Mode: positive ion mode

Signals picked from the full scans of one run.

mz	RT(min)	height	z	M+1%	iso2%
524.517	16.82	3.3e1	-	-	-
136.025	16.82	2.3e1	-	-	-
687.667	16.82	1.8e1	-	-	-
537.168	16.83	4.8e1	-	-	-
538.172	16.83	4.6e1	1	34	-
616.567	16.83	4.1e1	-	-	-
674.649	16.83	3.5e1	-	-	-
659.619	16.83	1.9e1	-	-	-
632.617	16.84	5.6e1	-	-	-
629.579	16.84	2.4e1	-	-	-
520.492	16.84	2.1e1	-	-	-
569.590	16.84	2.0e1	-	-	-
359.244	16.84	1.4e1	-	-	-
478.427	16.84	1.3e1	-	-	-
610.620	16.84	4.2e1	1	57	-
597.622	16.84	1.7e1	-	-	-
538.538	16.85	4.1e1	-	-	-
583.610	16.85	2.6e1	-	-	-
546.500	16.85	2.0e1	-	-	-
579.556	16.86	3.4e1	-	-	-
523.497	16.86	2.3e1	-	-	-
532.487	16.86	1.9e1	-	-	-
514.531	16.86	1.9e1	-	-	-
730.721	16.86	1.6e1	-	-	-
640.691	16.86	1.5e1	-	-	-
666.576	16.86	1.2e1	-	-	-
541.556	16.86	1.1e1	-	-	-
594.592	16.87	5.7e1	-	-	-
582.592	16.87	5.0e1	-	-	-
554.552	16.87	4.7e1	-	-	-
607.597	16.87	4.4e1	-	-	-
660.638	16.87	4.0e1	-	-	-
338.350	16.87	3.9e1	-	-	-
574.535	16.87	3.0e1	-	-	-
615.552	16.87	2.9e1	-	-	-
600.550	16.87	2.3e1	-	-	-
496.483	16.87	1.7e1	-	-	-
590.561	16.88	5.1e1	-	-	-
102.132	16.88	3.8e1	-	-	-
565.548	16.88	3.2e1	-	-	-
635.631	16.88	2.9e1	-	-	-
517.450	16.88	2.0e1	-	-	-
572.518	16.88	1.8e1	-	-	-
112.088	16.88	1.8e1	-	-	-
487.376	16.88	1.6e1	-	-	-
525.524	16.88	1.5e1	-	-	-
301.147	16.88	1.4e1	-	-	-
529.452	16.88	1.3e1	-	-	-
606.596	16.89	5.9e1	-	-	-
568.585	16.89	3.8e1	-	-	-
567.565	16.89	2.8e1	-	-	-
512.523	16.89	2.5e1	-	-	-
217.109	16.89	2.4e1	-	-	-
643.613	16.89	1.9e1	-	-	-
482.469	16.89	1.7e1	-	-	-
578.561	16.90	5.4e1	-	-	-
650.658	16.90	4.6e1	-	-	-
602.564	16.90	4.2e1	-	-	-
628.585	16.90	3.2e1	-	-	-
532.476	16.90	2.3e1	-	-	-
699.625	16.90	1.8e1	-	-	-
735.681	16.90	1.2e1	-	-	-
622.616	16.90	5.7e1	-	-	-
580.585	16.90	5.7e1	-	-	-
646.632	16.90	4.4e1	-	-	-
536.521	16.90	3.8e1	-	-	-
621.608	16.90	3.3e1	-	-	-
577.549	16.90	3.2e1	-	-	-
657.606	16.90	2.2e1	-	-	-
584.621	16.90	2.1e1	-	-	-
102.098	16.90	1.5e1	-	-	-
149.935	16.90	1.2e1	-	-	-
576.548	16.91	4.6e1	-	-	-
616.587	16.91	3.2e1	-	-	-
666.692	16.91	2.8e1	-	-	-
521.478	16.91	1.9e1	-	-	-
710.687	16.91	1.8e1	-	-	-
701.683	16.91	1.5e1	-	-	-
636.631	16.92	5.0e1	-	-	-
618.603	16.92	4.4e1	-	-	-
664.668	16.92	4.2e1	-	-	-
593.586	16.92	3.6e1	-	-	-
690.674	16.92	3.3e1	-	-	-
548.514	16.92	2.9e1	-	-	-
626.657	16.92	2.3e1	-	-	-
611.630	16.92	1.8e1	-	-	-
742.722	16.92	1.4e1	-	-	-
124.089	16.92	1.3e1	-	-	-
758.739	16.92	1.2e1	-	-	-
648.644	16.93	5.4e1	-	-	-
664.675	16.93	4.5e1	-	-	-
619.597	16.93	3.6e1	-	-	-
549.511	16.93	3.5e1	-	-	-
603.553	16.93	3.5e1	-	-	-
601.541	16.93	2.9e1	-	-	-
522.505	16.93	2.8e1	-	-	-
642.608	16.93	2.5e1	-	-	-
571.500	16.93	2.1e1	-	-	-
732.741	16.93	1.6e1	-	-	-
638.643	16.94	4.1e1	-	-	-
562.532	16.94	3.2e1	-	-	-
599.534	16.94	2.0e1	-	-	-
575.540	16.95	3.1e1	-	-	-
171.149	16.95	1.5e1	-	-	-
545.487	16.95	1.4e1	-	-	-
644.610	16.95	3.7e1	-	-	-
524.526	16.95	3.7e1	-	-	-
572.506	16.95	2.9e1	-	-	-
547.503	16.95	2.2e1	-	-	-
103.956	16.97	2.3e1	-	-	-
175.150	16.98	3.7e1	-	-	-
673.647	16.98	1.6e1	-	-	-
742.744	16.98	1.1e1	-	-	-
199.193	16.98	1.1e1	-	-	-
337.745	16.99	6.3e1	-	-	-
229.204	16.99	5.8e1	-	-	-
193.162	16.99	4.9e1	-	-	-
384.356	16.99	4.2e1	-	-	-
212.202	16.99	2.6e1	-	-	-
343.310	16.99	2.5e1	-	-	-
208.178	16.99	2.0e1	-	-	-
655.580	16.99	1.6e1	-	-	-
575.406	16.99	9.4e0	-	-	-
341.908	17.00	5.8e1	-	-	-
698.673	17.00	5.0e1	-	-	-
268.270	17.00	4.8e1	-	-	-
254.248	17.00	4.4e1	-	-	-
242.216	17.00	4.2e1	-	-	-
249.172	17.00	3.6e1	-	-	-
221.179	17.00	2.8e1	-	-	-
354.347	17.00	2.7e1	-	-	-
163.149	17.00	1.1e1	-	-	-
211.172	17.01	3.9e1	-	-	-
543.458	17.01	1.7e1	-	-	-
240.238	17.01	3.8e1	-	-	-
209.159	17.01	3.6e1	-	-	-
191.151	17.02	1.6e1	-	-	-
532.480	17.02	1.0e1	-	-	-
685.658	17.03	1.6e1	-	-	-
614.549	17.04	4.4e1	-	-	-
619.588	17.04	3.6e1	-	-	-
680.706	17.04	3.2e1	-	-	-
710.642	17.04	2.1e1	-	-	-
413.276	17.05	4.5e1	-	-	-
658.626	17.05	4.2e1	-	-	-
718.705	17.05	2.7e1	-	-	-
702.686	17.05	2.5e1	-	-	-
517.434	17.05	2.3e1	-	-	-
392.300	17.05	1.8e1	-	-	-
727.669	17.05	1.0e1	-	-	-
526.535	17.06	3.6e1	-	-	-
534.504	17.06	3.4e1	-	-	-
533.487	17.06	2.6e1	-	-	-
643.578	17.06	2.2e1	-	-	-
610.626	17.06	5.9e1	-	-	-
662.650	17.06	4.9e1	-	-	-
690.698	17.06	4.2e1	-	-	-
647.618	17.06	3.7e1	-	-	-
547.495	17.06	3.3e1	-	-	-
546.504	17.06	2.7e1	-	-	-
525.519	17.06	2.4e1	-	-	-
570.474	17.06	2.4e1	-	-	-
705.720	17.06	1.6e1	-	-	-
609.603	17.07	5.4e1	-	-	-
368.393	17.07	5.2e1	-	-	-
565.542	17.07	4.3e1	-	-	-
601.547	17.07	3.0e1	-	-	-
655.593	17.07	2.4e1	-	-	-
103.959	17.07	1.9e1	-	-	-
590.558	17.08	6.0e1	-	-	-
368.398	17.08	5.6e1	-	-	-
576.556	17.08	5.6e1	-	-	-
595.603	17.08	5.3e1	-	-	-
629.584	17.08	2.9e1	-	-	-
504.443	17.08	1.3e1	-	-	-
580.586	17.09	5.9e1	-	-	-
554.564	17.09	4.6e1	-	-	-
536.519	17.09	4.3e1	-	-	-
391.291	17.09	3.6e1	-	-	-
659.615	17.09	2.8e1	-	-	-
596.617	17.10	5.2e1	-	-	-
704.698	17.10	4.1e1	-	-	-
657.597	17.10	3.2e1	-	-	-
584.612	17.10	3.1e1	-	-	-
518.464	17.10	2.4e1	-	-	-
484.480	17.10	1.7e1	-	-	-
648.644	17.11	5.7e1	-	-	-
646.627	17.11	5.5e1	-	-	-
567.562	17.11	4.2e1	-	-	-
146.986	17.11	3.8e1	-	-	-
661.646	17.11	3.3e1	-	-	-
571.487	17.11	2.9e1	-	-	-
544.496	17.11	2.0e1	-	-	-
603.566	17.12	4.7e1	-	-	-
654.617	17.12	4.1e1	-	-	-
683.667	17.12	2.4e1	-	-	-
508.495	17.12	2.3e1	-	-	-
713.626	17.12	1.7e1	-	-	-
124.091	17.12	1.2e1	-	-	-
553.556	17.12	4.8e1	-	-	-
